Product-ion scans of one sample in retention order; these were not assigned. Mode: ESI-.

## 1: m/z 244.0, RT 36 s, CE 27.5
M/Z & rel. int. \\
96.9 & 1000 \\
181.9 & 792 \\
146.0 & 680 \\
199.7 & 589 \\
181.0 & 198 \\
198.8 & 162 \\
168.0 & 43 \\
197.7 & 37 \\
145.1 & 20 \\
128.0 & 15 \\
196.6 & 14 \\
114.7 & 11 \\

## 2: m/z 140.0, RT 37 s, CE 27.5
M/Z & rel. int. \\
78.9 & 1000 \\
140.0 & 514 \\

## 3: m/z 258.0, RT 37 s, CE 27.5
M/Z & rel. int. \\
171.0 & 1000 \\
239.0 & 67 \\
195.9 & 47 \\
153.0 & 37 \\
213.8 & 31 \\
213.1 & 24 \\
168.0 & 19 \\
97.0 & 15 \\
240.0 & 15 \\

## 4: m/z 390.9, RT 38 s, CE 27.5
M/Z & rel. int. \\
195.0 & 1000 \\
333.1 & 292 \\
214.1 & 22 \\
206.9 & 18 \\
128.9 & 13 \\

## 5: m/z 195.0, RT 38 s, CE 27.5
M/Z & rel. int. \\
128.9 & 1000 \\
176.9 & 302 \\
159.0 & 161 \\
99.0 & 50 \\
74.9 & 20 \\
86.9 & 16 \\
141.0 & 14 \\
111.0 & 11 \\

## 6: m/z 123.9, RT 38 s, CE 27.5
M/Z & rel. int. \\
124.1 & 1000 \\

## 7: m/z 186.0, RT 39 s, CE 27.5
M/Z & rel. int. \\
167.0 & 1000 \\
168.0 & 573 \\
166.0 & 473 \\
147.0 & 379 \\
148.0 & 377 \\
124.0 & 305 \\
141.0 & 294 \\
92.1 & 225 \\
123.2 & 191 \\
93.1 & 171 \\
91.0 & 138 \\
117.0 & 131 \\
122.1 & 113 \\
146.0 & 105 \\
148.9 & 99 \\
110.9 & 96 \\
104.1 & 94 \\
116.0 & 90 \\
155.0 & 88 \\
130.1 & 83 \\
127.8 & 82 \\
154.0 & 77 \\

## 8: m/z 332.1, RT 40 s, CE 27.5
M/Z & rel. int. \\
144.9 & 1000 \\
186.0 & 270 \\
185.0 & 75 \\
127.0 & 43 \\
124.0 & 27 \\
167.0 & 14 \\
242.1 & 13 \\
146.1 & 10 \\

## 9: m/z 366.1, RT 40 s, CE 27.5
M/Z & rel. int. \\
179.0 & 1000 \\
185.0 & 271 \\
186.0 & 256 \\
276.1 & 66 \\
161.0 & 58 \\
306.0 & 46 \\
304.1 & 45 \\
275.4 & 45 \\
184.1 & 41 \\
180.1 & 40 \\
320.9 & 33 \\
280.8 & 30 \\
280.0 & 27 \\
112.9 & 25 \\
246.1 & 23 \\
143.0 & 22 \\
118.9 & 22 \\
304.9 & 21 \\
245.0 & 21 \\
131.0 & 20 \\
271.1 & 19 \\
123.7 & 18 \\

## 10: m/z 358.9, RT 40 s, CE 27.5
M/Z & rel. int. \\
273.9 & 1000 \\
220.9 & 521 \\
272.9 & 307 \\
275.0 & 250 \\
296.8 & 146 \\
315.0 & 137 \\
340.7 & 123 \\
288.9 & 102 \\
314.2 & 94 \\
127.9 & 78 \\
341.5 & 72 \\
313.4 & 65 \\
295.6 & 64 \\
289.9 & 53 \\
275.8 & 50 \\
258.9 & 50 \\
286.9 & 49 \\
192.2 & 47 \\
242.0 & 46 \\
222.0 & 45 \\
303.1 & 42 \\
173.3 & 41 \\

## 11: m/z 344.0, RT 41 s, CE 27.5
M/Z & rel. int. \\
164.0 & 1000 \\
179.0 & 19 \\

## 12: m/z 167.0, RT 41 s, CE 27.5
M/Z & rel. int. \\
166.9 & 1000 \\
123.9 & 438 \\
125.0 & 11 \\
97.1 & 9 \\
95.9 & 5 \\

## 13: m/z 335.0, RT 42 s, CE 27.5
M/Z & rel. int. \\
167.1 & 1000 \\

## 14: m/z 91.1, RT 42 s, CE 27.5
M/Z & rel. int. \\
91.1 & 1000 \\
89.0 & 35 \\
71.0 & 22 \\
59.1 & 17 \\

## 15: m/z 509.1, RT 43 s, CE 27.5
M/Z & rel. int. \\
167.0 & 1000 \\

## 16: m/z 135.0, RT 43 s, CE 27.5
M/Z & rel. int. \\
90.9 & 1000 \\
135.1 & 30 \\
117.0 & 11 \\

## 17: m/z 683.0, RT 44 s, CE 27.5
M/Z & rel. int. \\
340.9 & 1000 \\
623.0 & 96 \\
503.0 & 86 \\
221.0 & 49 \\
280.8 & 47 \\
323.1 & 39 \\
520.6 & 23 \\
443.0 & 20 \\
502.4 & 18 \\
521.2 & 15 \\
509.1 & 14 \\
622.2 & 14 \\
604.4 & 12 \\
605.1 & 11 \\
664.9 & 11 \\

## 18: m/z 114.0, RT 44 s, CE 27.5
M/Z & rel. int. \\
114.2 & 1000 \\
68.0 & 1 \\
86.1 & 1 \\
85.0 & 1 \\
83.0 & 1 \\
87.1 & 1 \\

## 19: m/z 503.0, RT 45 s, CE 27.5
M/Z & rel. int. \\
425.0 & 1000 \\
485.0 & 701 \\
280.9 & 304 \\
221.0 & 197 \\
262.9 & 144 \\
178.9 & 136 \\
341.0 & 131 \\
160.9 & 83 \\
443.0 & 68 \\
467.1 & 40 \\
400.7 & 16 \\
328.0 & 15 \\
305.0 & 12 \\
323.0 & 12 \\

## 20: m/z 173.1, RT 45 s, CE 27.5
M/Z & rel. int. \\
131.0 & 1000 \\
156.0 & 88 \\

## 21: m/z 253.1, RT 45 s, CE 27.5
M/Z & rel. int. \\
179.0 & 1000 \\
161.0 & 554 \\
101.0 & 405 \\
143.0 & 388 \\
119.0 & 333 \\
113.0 & 281 \\
89.0 & 261 \\
151.0 & 126 \\
131.0 & 118 \\
91.0 & 115 \\
149.1 & 67 \\
87.0 & 53 \\
125.1 & 43 \\
106.6 & 26 \\
85.0 & 19 \\
154.0 & 15 \\
96.9 & 15 \\
124.2 & 12 \\
234.1 & 10 \\

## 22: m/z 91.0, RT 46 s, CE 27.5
M/Z & rel. int. \\
91.0 & 1000 \\
71.0 & 34 \\
59.0 & 25 \\
88.9 & 15 \\

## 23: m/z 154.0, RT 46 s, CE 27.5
M/Z & rel. int. \\
154.0 & 1000 \\
136.0 & 345 \\
137.0 & 314 \\
108.9 & 38 \\
110.1 & 36 \\
92.9 & 23 \\
118.0 & 13 \\
108.0 & 11 \\
137.9 & 7 \\

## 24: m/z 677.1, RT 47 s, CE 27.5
M/Z & rel. int. \\
503.1 & 1000 \\
341.0 & 457 \\
425.2 & 215 \\
443.0 & 108 \\
485.0 & 76 \\
323.1 & 57 \\
280.8 & 53 \\
221.1 & 50 \\
383.1 & 50 \\
424.5 & 34 \\
617.2 & 25 \\
262.9 & 22 \\
515.3 & 14 \\
659.3 & 12 \\
250.1 & 11 \\

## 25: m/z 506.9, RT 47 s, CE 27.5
M/Z & rel. int. \\
253.0 & 1000 \\

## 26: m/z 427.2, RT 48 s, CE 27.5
M/Z & rel. int. \\
173.0 & 1000 \\
131.0 & 63 \\

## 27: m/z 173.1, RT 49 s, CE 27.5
M/Z & rel. int. \\
131.0 & 1000 \\
173.1 & 192 \\
154.9 & 66 \\
156.0 & 34 \\
128.9 & 25 \\
113.1 & 24 \\
95.9 & 12 \\
132.0 & 10 \\

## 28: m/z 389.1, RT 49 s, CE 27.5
M/Z & rel. int. \\
372.0 & 1000 \\
165.0 & 494 \\
285.1 & 369 \\
328.1 & 145 \\
121.9 & 24 \\
329.1 & 18 \\
345.2 & 15 \\

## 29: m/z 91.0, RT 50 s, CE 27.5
M/Z & rel. int. \\
90.9 & 1000 \\
70.9 & 74 \\
59.0 & 50 \\
89.0 & 34 \\

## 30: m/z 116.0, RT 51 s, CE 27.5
M/Z & rel. int. \\
116.0 & 1000 \\

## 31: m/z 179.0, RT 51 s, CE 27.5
M/Z & rel. int. \\
178.9 & 1000 \\
135.8 & 304 \\
161.0 & 33 \\
137.0 & 18 \\
150.9 & 10 \\
143.0 & 10 \\
88.9 & 5 \\

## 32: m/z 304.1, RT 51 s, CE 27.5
M/Z & rel. int. \\
224.0 & 1000 \\
225.0 & 102 \\
222.0 & 55 \\
148.9 & 46 \\
260.0 & 32 \\
178.1 & 26 \\
180.0 & 25 \\

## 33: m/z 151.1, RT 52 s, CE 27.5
M/Z & rel. int. \\
150.9 & 1000 \\
107.9 & 43 \\

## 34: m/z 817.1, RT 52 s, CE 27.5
M/Z & rel. int. \\
665.0 & 1000 \\
503.1 & 394 \\
604.8 & 214 \\
341.0 & 146 \\
587.0 & 113 \\
545.3 & 89 \\
323.1 & 83 \\
425.0 & 31 \\
586.4 & 18 \\
443.0 & 12 \\
383.2 & 12 \\

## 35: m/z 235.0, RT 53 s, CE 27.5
M/Z & rel. int. \\
124.0 & 1000 \\
106.9 & 539 \\
171.0 & 410 \\
235.0 & 252 \\
127.0 & 176 \\
190.0 & 117 \\
80.9 & 99 \\
153.0 & 98 \\
220.3 & 78 \\
207.0 & 66 \\
124.9 & 51 \\
190.9 & 47 \\
82.1 & 28 \\
172.2 & 24 \\
154.0 & 21 \\
107.9 & 21 \\
192.0 & 19 \\
208.2 & 15 \\
169.1 & 13 \\
217.1 & 11 \\
173.0 & 11 \\
109.1 & 10 \\

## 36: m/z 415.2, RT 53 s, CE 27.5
M/Z & rel. int. \\
178.9 & 1000 \\
253.1 & 288 \\
221.0 & 262 \\
262.0 & 257 \\
160.9 & 176 \\
235.1 & 168 \\
143.0 & 154 \\
280.7 & 83 \\
340.9 & 64 \\
323.1 & 58 \\
263.0 & 54 \\
130.9 & 48 \\
250.6 & 29 \\
124.9 & 28 \\
354.9 & 25 \\
184.9 & 25 \\
180.1 & 21 \\
233.1 & 21 \\
219.0 & 20 \\
244.6 & 18 \\
149.0 & 16 \\
310.8 & 14 \\

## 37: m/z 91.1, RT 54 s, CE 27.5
M/Z & rel. int. \\
91.0 & 1000 \\
71.0 & 77 \\
59.0 & 69 \\
88.9 & 40 \\

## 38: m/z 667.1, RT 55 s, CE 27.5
M/Z & rel. int. \\
503.0 & 1000 \\
504.0 & 769 \\
340.9 & 590 \\
342.0 & 264 \\
485.1 & 219 \\
383.2 & 184 \\
588.0 & 172 \\
442.8 & 151 \\
424.9 & 138 \\
605.9 & 134 \\
587.0 & 96 \\
425.9 & 96 \\
648.1 & 94 \\
323.2 & 89 \\
384.1 & 88 \\
546.2 & 86 \\
605.0 & 81 \\
486.2 & 79 \\
443.9 & 72 \\
221.1 & 64 \\
324.2 & 55 \\
545.1 & 46 \\

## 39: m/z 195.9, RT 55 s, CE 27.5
M/Z & rel. int. \\
179.0 & 1000 \\
152.0 & 575 \\
135.0 & 359 \\
134.0 & 91 \\
129.0 & 26 \\
72.1 & 26 \\
109.1 & 19 \\
124.1 & 13 \\
196.0 & 13 \\

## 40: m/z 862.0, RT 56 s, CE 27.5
M/Z & rel. int. \\
665.1 & 1000 \\
503.0 & 341 \\
587.2 & 142 \\
605.0 & 116 \\
340.9 & 95 \\
647.1 & 76 \\
545.3 & 61 \\
323.1 & 40 \\
443.0 & 35 \\
424.8 & 34 \\
383.2 & 32 \\
586.6 & 16 \\
485.0 & 14 \\
604.0 & 12 \\

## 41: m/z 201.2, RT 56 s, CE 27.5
M/Z & rel. int. \\
156.0 & 1000 \\
156.9 & 17 \\
114.1 & 13 \\
74.0 & 11 \\

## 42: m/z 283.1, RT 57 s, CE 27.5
M/Z & rel. int. \\
151.0 & 1000 \\
152.0 & 43 \\

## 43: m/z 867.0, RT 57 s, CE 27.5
M/Z & rel. int. \\
665.1 & 1000 \\
503.0 & 309 \\
587.1 & 116 \\
443.0 & 80 \\
340.9 & 47 \\
383.3 & 47 \\
604.9 & 39 \\
412.6 & 34 \\
647.0 & 26 \\
667.0 & 16 \\
668.1 & 12 \\
485.0 & 11 \\

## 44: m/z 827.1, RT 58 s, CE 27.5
M/Z & rel. int. \\
665.0 & 1000 \\
323.1 & 819 \\
503.0 & 521 \\
749.2 & 439 \\
587.1 & 394 \\
707.3 & 261 \\
545.3 & 216 \\
605.0 & 203 \\
767.1 & 201 \\
340.9 & 127 \\
502.4 & 75 \\
809.1 & 68 \\
443.0 & 41 \\
604.4 & 41 \\
424.8 & 39 \\
766.3 & 18 \\
383.2 & 13 \\
305.2 & 11 \\

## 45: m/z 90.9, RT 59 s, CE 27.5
M/Z & rel. int. \\
90.9 & 1000 \\
71.0 & 78 \\
59.0 & 70 \\
89.0 & 41 \\

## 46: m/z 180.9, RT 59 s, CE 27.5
M/Z & rel. int. \\
181.0 & 1000 \\
137.9 & 708 \\
137.0 & 70 \\
122.0 & 50 \\
138.9 & 29 \\
83.1 & 8 \\

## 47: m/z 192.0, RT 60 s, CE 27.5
M/Z & rel. int. \\
148.0 & 1000 \\

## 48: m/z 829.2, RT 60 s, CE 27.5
M/Z & rel. int. \\
666.0 & 1000 \\
665.1 & 837 \\
503.0 & 510 \\
504.0 & 418 \\
750.2 & 245 \\
605.1 & 211 \\
323.1 & 209 \\
340.9 & 208 \\
606.1 & 206 \\
588.0 & 193 \\
587.0 & 186 \\
708.4 & 184 \\
749.5 & 169 \\
768.0 & 163 \\
546.3 & 134 \\
342.0 & 129 \\
545.3 & 121 \\
324.1 & 87 \\
707.3 & 79 \\
767.0 & 68 \\
667.1 & 53 \\
424.8 & 44 \\

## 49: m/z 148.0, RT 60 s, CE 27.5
M/Z & rel. int. \\
148.0 & 1000 \\
120.0 & 79 \\
119.0 & 64 \\
130.0 & 14 \\
104.0 & 12 \\
105.9 & 10 \\
121.1 & 6 \\

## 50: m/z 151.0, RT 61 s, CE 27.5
M/Z & rel. int. \\
151.0 & 1000 \\
100.0 & 420 \\
50.1 & 335 \\
142.4 & 73 \\
136.0 & 46 \\
123.1 & 33 \\
122.0 & 18 \\
133.1 & 13 \\
121.0 & 12 \\
101.0 & 9 \\
67.1 & 6 \\

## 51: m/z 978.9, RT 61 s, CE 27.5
M/Z & rel. int. \\
827.1 & 1000 \\
665.1 & 211 \\
502.7 & 168 \\
749.1 & 145 \\
323.3 & 101 \\
707.1 & 58 \\
604.5 & 41 \\
322.5 & 19 \\
406.9 & 13 \\

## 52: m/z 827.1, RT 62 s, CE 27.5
M/Z & rel. int. \\
665.1 & 1000 \\
503.0 & 590 \\
749.0 & 360 \\
767.1 & 204 \\
707.3 & 136 \\
587.1 & 132 \\
340.9 & 102 \\
443.0 & 89 \\
383.2 & 67 \\
485.1 & 62 \\
604.9 & 48 \\
545.3 & 45 \\
766.4 & 36 \\
323.2 & 31 \\
442.4 & 31 \\
586.5 & 24 \\

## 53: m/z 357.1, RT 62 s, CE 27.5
M/Z & rel. int. \\
277.1 & 1000 \\
278.1 & 144 \\
275.1 & 12 \\

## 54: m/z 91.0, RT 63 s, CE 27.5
M/Z & rel. int. \\
90.9 & 1000 \\
71.0 & 88 \\
58.9 & 69 \\
89.0 & 38 \\

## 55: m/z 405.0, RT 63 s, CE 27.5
M/Z & rel. int. \\
151.0 & 1000 \\
282.9 & 97 \\
149.9 & 50 \\
272.9 & 42 \\
272.3 & 17 \\
281.9 & 15 \\

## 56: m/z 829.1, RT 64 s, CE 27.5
M/Z & rel. int. \\
666.0 & 1000 \\
665.0 & 934 \\
502.9 & 509 \\
504.1 & 391 \\
323.1 & 335 \\
750.1 & 239 \\
587.0 & 238 \\
749.1 & 237 \\
768.1 & 228 \\
588.0 & 191 \\
324.2 & 146 \\
605.0 & 132 \\
708.2 & 130 \\
767.0 & 121 \\
442.9 & 80 \\
546.3 & 80 \\
545.2 & 74 \\
341.0 & 71 \\
707.2 & 49 \\
606.0 & 38 \\
810.1 & 35 \\
809.2 & 31 \\

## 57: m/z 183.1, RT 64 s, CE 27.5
M/Z & rel. int. \\
165.0 & 1000 \\

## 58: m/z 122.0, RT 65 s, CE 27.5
M/Z & rel. int. \\
122.1 & 1000 \\
77.9 & 53 \\

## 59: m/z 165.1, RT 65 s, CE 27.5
M/Z & rel. int. \\
165.0 & 1000 \\
137.0 & 786 \\
138.0 & 51 \\
121.0 & 38 \\
148.9 & 32 \\
147.0 & 9 \\

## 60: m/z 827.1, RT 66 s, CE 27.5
M/Z & rel. int. \\
665.1 & 1000 \\
503.1 & 551 \\
749.1 & 253 \\
766.9 & 221 \\
341.0 & 205 \\
604.9 & 182 \\
707.3 & 169 \\
545.2 & 147 \\
587.2 & 144 \\
442.9 & 55 \\
383.2 & 42 \\
586.6 & 39 \\
485.1 & 38 \\
748.5 & 37 \\
425.1 & 31 \\
323.3 & 12 \\

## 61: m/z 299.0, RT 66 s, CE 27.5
M/Z & rel. int. \\
166.9 & 1000 \\
168.0 & 21 \\
188.1 & 12 \\
237.0 & 11 \\

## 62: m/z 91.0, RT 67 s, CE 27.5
M/Z & rel. int. \\
91.0 & 1000 \\
70.9 & 101 \\
59.0 & 68 \\
88.9 & 49 \\

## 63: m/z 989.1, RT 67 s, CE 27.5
M/Z & rel. int. \\
827.1 & 1000 \\
665.0 & 561 \\
323.1 & 253 \\
749.2 & 168 \\
587.1 & 163 \\
766.9 & 118 \\
707.2 & 111 \\
503.0 & 95 \\
869.2 & 83 \\
911.2 & 83 \\
604.9 & 59 \\
928.9 & 41 \\
545.2 & 38 \\
502.3 & 23 \\
443.2 & 18 \\
485.0 & 12 \\

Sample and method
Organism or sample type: Rattus norvegicus
Acquired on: Thermo Q Exactive Orbitrap
Study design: Study of cerebral metabolite pools in rat brain after acute cocaine injection and after withdrawal following repeated cocaine, compared with controls.
Method: negative mode, reversed phase C18-PFP
Material: brain tissue
Sample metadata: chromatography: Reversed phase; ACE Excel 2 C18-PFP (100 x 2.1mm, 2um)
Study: Cocaine administration and withdrawal
